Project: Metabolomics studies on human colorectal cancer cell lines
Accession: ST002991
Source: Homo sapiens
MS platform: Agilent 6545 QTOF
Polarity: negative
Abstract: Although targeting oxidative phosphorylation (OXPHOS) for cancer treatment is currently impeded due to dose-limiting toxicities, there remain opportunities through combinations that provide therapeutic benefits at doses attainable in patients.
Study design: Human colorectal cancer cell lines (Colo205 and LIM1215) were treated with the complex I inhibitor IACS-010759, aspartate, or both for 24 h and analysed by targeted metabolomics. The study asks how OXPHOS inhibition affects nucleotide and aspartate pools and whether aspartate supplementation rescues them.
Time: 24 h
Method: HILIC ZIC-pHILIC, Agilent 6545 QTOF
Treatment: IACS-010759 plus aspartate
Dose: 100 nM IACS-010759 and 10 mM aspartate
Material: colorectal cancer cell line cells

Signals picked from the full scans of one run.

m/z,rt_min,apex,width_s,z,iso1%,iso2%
190.998,2.08,5.7e3,3,-,-,-
147.009,2.08,4.2e3,4,-,-,-
271.072,2.08,3.8e3,6,-,-,-
134.024,2.08,3.7e3,9,-,-,-
180.031,2.08,3.7e3,7,-,-,-
432.082,2.08,2.9e3,6,-,-,-
189.031,2.09,8.8e3,6,-,-,-
707.598,2.09,8.4e3,5,-,-,-
392.097,2.09,8.1e3,5,-,-,-
853.173,2.09,8.0e3,7,-,-,-
206.010,2.09,8.0e3,7,-,-,-
408.084,2.09,7.9e3,6,-,-,-
208.025,2.09,7.6e3,11,-,-,-
425.587,2.09,7.5e3,4,-,-,-
852.179,2.09,7.3e3,6,-,-,-
325.047,2.09,7.2e3,7,-,-,-
282.044,2.09,7.2e3,9,-,-,-
816.157,2.09,6.5e3,7,-,-,-
199.087,2.09,5.9e3,5,-,-,-
345.087,2.09,5.8e3,7,-,-,-
653.081,2.09,5.7e3,10,-,-,-
225.011,2.09,5.7e3,10,-,-,-
687.123,2.09,5.6e3,5,-,-,-
206.027,2.09,5.5e3,7,-,-,-
405.072,2.09,5.4e3,7,-,-,-
688.117,2.09,5.4e3,5,1,37,-
449.063,2.09,4.7e3,9,-,-,-
121.030,2.09,4.6e3,9,-,-,-
208.042,2.09,4.3e3,10,-,-,-
467.073,2.09,3.9e3,5,-,-,-
335.044,2.09,3.6e3,10,-,-,-
871.186,2.09,3.2e3,6,-,-,-
817.647,2.09,3.1e3,5,-,-,-
1007.001,2.09,2.9e3,44,-,-,-
616.615,2.09,2.8e3,7,-,-,-
314.030,2.09,2.6e3,9,-,-,-
489.738,2.09,2.3e3,7,-,-,-
118.016,2.09,2.2e3,16,-,-,-
233.039,2.10,6.9e3,11,-,-,-
164.051,2.10,6.0e3,11,-,-,-
